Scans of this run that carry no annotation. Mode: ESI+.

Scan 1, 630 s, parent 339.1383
peak_list <- data.frame(mz = c(83.049, 105.071, 107.085, 121.064, 121.099, 133.064, 149.096, 150.099, 162.105, 163.081, 163.113, 177.056, 204.110, 205.121, 215.106, 233.113, 243.102, 261.116, 279.119),
  intensity = c(999, 44, 69, 69, 61, 52, 714, 78, 46, 50, 115, 66, 64, 43, 89, 43, 65, 169, 128))

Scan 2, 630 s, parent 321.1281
peak_list <- data.frame(mz = c(83.049, 91.055, 93.035, 93.073, 95.086, 105.071, 107.085, 119.045, 119.087, 121.064, 123.082, 129.072, 133.065, 134.062, 135.083, 137.022, 147.042, 149.057, 149.095, 151.077, 159.116, 161.087, 165.087, 169.104, 171.120, 175.048, 177.064, 201.127, 205.049, 206.054, 215.103, 229.121, 233.116, 247.133, 261.118, 262.110),
  intensity = c(863, 81, 100, 85, 433, 248, 162, 90, 82, 172, 237, 119, 528, 81, 86, 86, 83, 233, 999, 323, 118, 98, 92, 133, 140, 115, 111, 100, 764, 176, 156, 102, 120, 529, 130, 98))

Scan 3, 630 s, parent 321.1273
peak_list <- data.frame(mz = c(67.055, 83.049, 91.054, 93.071, 95.086, 97.029, 105.071, 106.070, 107.088, 109.064, 121.066, 123.079, 132.090, 133.065, 134.066, 137.029, 149.060, 149.097, 151.076, 159.116, 161.062, 163.068, 169.096, 171.118, 173.061, 173.135, 175.041, 177.052, 183.115, 187.110, 201.122, 205.052, 206.058, 233.112, 247.133, 261.111),
  intensity = c(137, 831, 129, 128, 668, 146, 286, 87, 223, 86, 131, 341, 86, 645, 156, 89, 511, 999, 712, 187, 121, 116, 144, 162, 142, 92, 284, 206, 130, 199, 102, 813, 113, 116, 503, 159))

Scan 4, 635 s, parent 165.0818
peak_list <- data.frame(mz = c(65.039, 67.054, 77.038, 79.054, 80.059, 81.071, 91.054, 92.059, 93.070, 103.054, 104.061, 105.048, 105.070, 106.081, 117.070, 119.084, 120.091, 128.060, 131.050, 132.056, 147.079, 148.084),
  intensity = c(60, 125, 280, 719, 77, 651, 999, 96, 137, 115, 215, 119, 232, 46, 134, 538, 68, 45, 59, 57, 83, 59))

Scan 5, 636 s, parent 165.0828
peak_list <- data.frame(mz = c(65.040, 67.054, 77.038, 79.055, 80.059, 81.070, 82.075, 91.055, 92.057, 93.069, 95.048, 103.052, 104.061, 105.040, 105.069, 106.074, 107.052, 115.057, 117.069, 119.086, 132.054, 147.079),
  intensity = c(98, 83, 220, 732, 43, 519, 51, 999, 117, 152, 73, 223, 139, 60, 156, 67, 67, 110, 176, 378, 44, 157))

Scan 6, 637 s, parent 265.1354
peak_list <- data.frame(mz = c(67.055, 73.027, 77.038, 79.054, 81.070, 83.049, 84.048, 91.054, 93.071, 101.060, 105.073, 107.047, 107.083, 119.046, 119.086, 120.092, 121.069, 121.098, 123.046, 147.080, 148.087, 149.054, 149.096, 150.095, 165.093, 166.091, 167.089, 216.159),
  intensity = c(41, 104, 93, 226, 567, 833, 72, 282, 137, 123, 140, 84, 46, 55, 878, 85, 43, 43, 43, 552, 84, 44, 122, 42, 999, 194, 45, 45))

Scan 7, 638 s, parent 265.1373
peak_list <- data.frame(mz = c(73.030, 73.067, 79.055, 81.070, 83.048, 91.056, 93.072, 95.066, 101.060, 105.070, 107.049, 117.070, 119.086, 120.088, 121.066, 123.083, 145.066, 147.080, 149.097, 165.092, 166.096),
  intensity = c(140, 42, 86, 283, 579, 288, 130, 62, 129, 149, 124, 94, 748, 67, 43, 56, 50, 547, 89, 999, 93))

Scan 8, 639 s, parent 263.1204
peak_list <- data.frame(mz = c(69.033, 73.028, 79.056, 81.071, 83.050, 84.053, 91.056, 92.064, 93.071, 101.063, 105.070, 107.050, 107.089, 109.102, 111.073, 117.069, 119.087, 123.050, 123.079, 129.068, 129.104, 131.079, 132.058, 137.056, 137.096, 147.081, 149.096, 150.102, 161.137, 165.092, 175.069, 183.077, 187.107),
  intensity = c(84, 51, 126, 286, 671, 49, 344, 55, 127, 53, 157, 48, 51, 89, 42, 40, 580, 58, 44, 48, 44, 64, 57, 41, 51, 529, 205, 42, 52, 999, 42, 42, 58))

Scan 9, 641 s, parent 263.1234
peak_list <- data.frame(mz = c(66.047, 73.024, 79.054, 81.071, 83.049, 91.055, 93.071, 101.059, 105.069, 109.064, 109.090, 109.121, 111.042, 119.086, 121.071, 125.060, 133.119, 136.087, 143.087, 145.096, 147.083, 149.095, 159.114, 165.056, 165.090, 203.080),
  intensity = c(57, 69, 64, 137, 999, 192, 91, 47, 181, 52, 51, 48, 47, 460, 78, 48, 47, 67, 54, 60, 290, 121, 61, 122, 551, 66))

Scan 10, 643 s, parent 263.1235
peak_list <- data.frame(mz = c(79.054, 81.069, 83.049, 91.055, 95.050, 97.029, 105.072, 107.048, 109.064, 109.112, 117.072, 119.047, 119.086, 121.064, 123.042, 131.059, 131.085, 132.064, 137.055, 147.043, 147.078, 155.065, 165.054, 165.086, 198.105, 247.130),
  intensity = c(44, 151, 999, 146, 77, 90, 112, 46, 55, 69, 49, 45, 150, 84, 89, 68, 57, 51, 52, 50, 63, 53, 741, 273, 52, 56))

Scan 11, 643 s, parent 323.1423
peak_list <- data.frame(mz = c(83.049, 84.051, 149.098, 165.053, 191.071, 209.080, 247.135),
  intensity = c(999, 51, 60, 231, 69, 118, 44))

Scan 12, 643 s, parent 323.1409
peak_list <- data.frame(mz = c(83.049, 84.052, 91.052, 93.070, 111.040, 145.068, 149.095, 163.075, 165.056, 166.058, 191.070, 209.085),
  intensity = c(999, 70, 47, 51, 41, 40, 50, 40, 418, 57, 65, 102))

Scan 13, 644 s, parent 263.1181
peak_list <- data.frame(mz = c(79.051, 81.070, 83.049, 84.050, 91.055, 93.069, 93.093, 97.028, 103.051, 105.070, 109.031, 117.094, 119.046, 121.060, 123.045, 129.066, 133.072, 147.082, 149.097, 157.065, 165.053, 166.058),
  intensity = c(86, 64, 999, 97, 58, 124, 44, 64, 45, 109, 50, 42, 60, 74, 98, 42, 47, 44, 67, 41, 680, 134))

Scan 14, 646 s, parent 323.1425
peak_list <- data.frame(mz = c(83.049, 84.051, 93.071, 149.096, 165.055, 166.059),
  intensity = c(999, 57, 63, 102, 597, 47))

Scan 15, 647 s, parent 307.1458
peak_list <- data.frame(mz = c(77.040, 83.049, 84.052, 91.055, 93.070, 94.073, 109.064, 119.088, 121.062, 127.039, 135.082, 137.062, 145.063, 147.086, 149.096, 150.099, 156.188, 163.072, 167.100, 168.100, 174.133, 181.089, 191.069, 209.079, 229.120, 246.116, 251.161),
  intensity = c(171, 999, 75, 122, 337, 97, 92, 67, 125, 87, 80, 61, 82, 106, 290, 53, 70, 101, 58, 52, 56, 66, 73, 51, 54, 56, 56))

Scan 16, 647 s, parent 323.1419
peak_list <- data.frame(mz = c(83.049, 84.053, 93.071, 149.096, 165.055, 166.059, 247.131),
  intensity = c(999, 67, 54, 142, 474, 73, 60))

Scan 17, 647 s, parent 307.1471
peak_list <- data.frame(mz = c(83.049, 84.051, 93.072, 105.070, 107.087, 121.063, 131.091, 135.083, 145.065, 149.060, 149.096, 150.095, 163.074, 209.085, 247.130),
  intensity = c(999, 57, 121, 73, 46, 48, 48, 47, 49, 46, 461, 46, 78, 43, 143))

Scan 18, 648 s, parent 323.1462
peak_list <- data.frame(mz = c(83.049, 149.096, 165.056, 247.135),
  intensity = c(999, 263, 168, 95))

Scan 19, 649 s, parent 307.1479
peak_list <- data.frame(mz = c(83.049, 84.052, 91.056, 105.071, 107.085, 117.069, 119.085, 121.064, 131.084, 145.064, 147.080, 149.059, 149.096, 150.099, 183.116, 247.132),
  intensity = c(998, 72, 43, 50, 42, 53, 40, 42, 52, 42, 58, 55, 999, 132, 47, 161))

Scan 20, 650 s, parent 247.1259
peak_list <- data.frame(mz = c(67.053, 79.055, 81.070, 83.049, 84.052, 91.054, 93.071, 97.027, 105.071, 107.087, 109.067, 117.069, 119.086, 121.064, 129.069, 131.085, 135.081, 143.085, 145.065, 149.096, 150.102, 168.095),
  intensity = c(42, 67, 43, 993, 47, 165, 110, 42, 182, 95, 72, 132, 91, 81, 51, 106, 68, 52, 81, 999, 113, 50))

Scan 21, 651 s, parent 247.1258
peak_list <- data.frame(mz = c(77.038, 79.054, 83.049, 84.053, 91.054, 93.070, 97.029, 105.070, 107.085, 109.065, 117.070, 119.085, 121.064, 129.068, 131.085, 135.080, 143.086, 145.067, 147.080, 149.096, 150.103, 155.086, 183.117),
  intensity = c(52, 91, 999, 44, 192, 122, 46, 134, 99, 70, 134, 99, 92, 43, 93, 66, 40, 62, 51, 984, 83, 54, 44))

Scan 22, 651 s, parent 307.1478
peak_list <- data.frame(mz = c(83.049, 93.070, 105.071, 131.085, 145.066, 147.080, 149.096, 150.100, 159.080, 191.071, 201.126, 247.134),
  intensity = c(758, 42, 46, 44, 56, 45, 999, 113, 45, 52, 40, 174))

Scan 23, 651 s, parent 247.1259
peak_list <- data.frame(mz = c(79.055, 81.070, 83.049, 84.054, 91.054, 93.070, 105.070, 107.086, 109.065, 117.070, 119.085, 121.065, 131.086, 132.091, 135.081, 143.085, 145.064, 149.096, 150.100),
  intensity = c(92, 44, 999, 52, 177, 144, 168, 120, 76, 120, 77, 71, 86, 41, 64, 44, 65, 956, 135))

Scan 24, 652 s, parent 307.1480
peak_list <- data.frame(mz = c(83.049, 84.053, 93.070, 105.070, 107.086, 119.085, 131.085, 145.066, 147.081, 149.096, 150.100, 201.128, 247.134),
  intensity = c(784, 44, 46, 46, 49, 41, 41, 53, 48, 999, 116, 42, 165))

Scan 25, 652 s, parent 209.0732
peak_list <- data.frame(mz = c(77.038, 79.053, 81.032, 83.051, 84.055, 85.025, 91.053, 93.070, 97.028, 105.034, 105.069, 107.084, 109.029, 109.075, 111.042, 115.054, 117.071, 118.073, 119.083, 121.069, 122.070, 125.023, 129.074, 132.056, 135.080, 145.065, 146.066, 147.081, 163.073, 167.075, 193.097),
  intensity = c(108, 298, 999, 445, 68, 61, 498, 170, 321, 85, 80, 178, 108, 72, 626, 94, 594, 120, 427, 195, 57, 289, 60, 71, 266, 662, 87, 118, 80, 69, 55))

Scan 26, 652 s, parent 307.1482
peak_list <- data.frame(mz = c(83.049, 93.070, 105.070, 107.086, 135.080, 145.064, 147.081, 149.096, 150.100, 191.070, 247.133),
  intensity = c(745, 41, 44, 46, 43, 54, 49, 999, 109, 49, 159))

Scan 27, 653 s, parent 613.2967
peak_list <- data.frame(mz = c(83.049, 149.096, 191.070, 209.082, 229.122, 247.133, 248.136, 307.154),
  intensity = c(112, 104, 59, 141, 47, 999, 159, 191))

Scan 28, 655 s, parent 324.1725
peak_list <- data.frame(mz = c(83.049, 145.066, 147.081, 149.096, 150.100, 191.072, 201.128, 209.081, 247.133, 248.138),
  intensity = c(699, 47, 50, 999, 107, 71, 48, 41, 426, 75))

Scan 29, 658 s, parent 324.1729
peak_list <- data.frame(mz = c(83.049, 84.052, 149.096, 247.132),
  intensity = c(999, 59, 345, 149))

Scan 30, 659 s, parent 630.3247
peak_list <- data.frame(mz = c(83.049, 84.050, 247.134, 248.136, 307.153, 308.156, 324.181),
  intensity = c(999, 57, 701, 122, 195, 47, 106))

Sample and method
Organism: Eremophila yinnetharrensis
Acquired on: micrOTOF-Q II
Material: leaf extract
Setting: eremean
Phylogenetic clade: h10
Study: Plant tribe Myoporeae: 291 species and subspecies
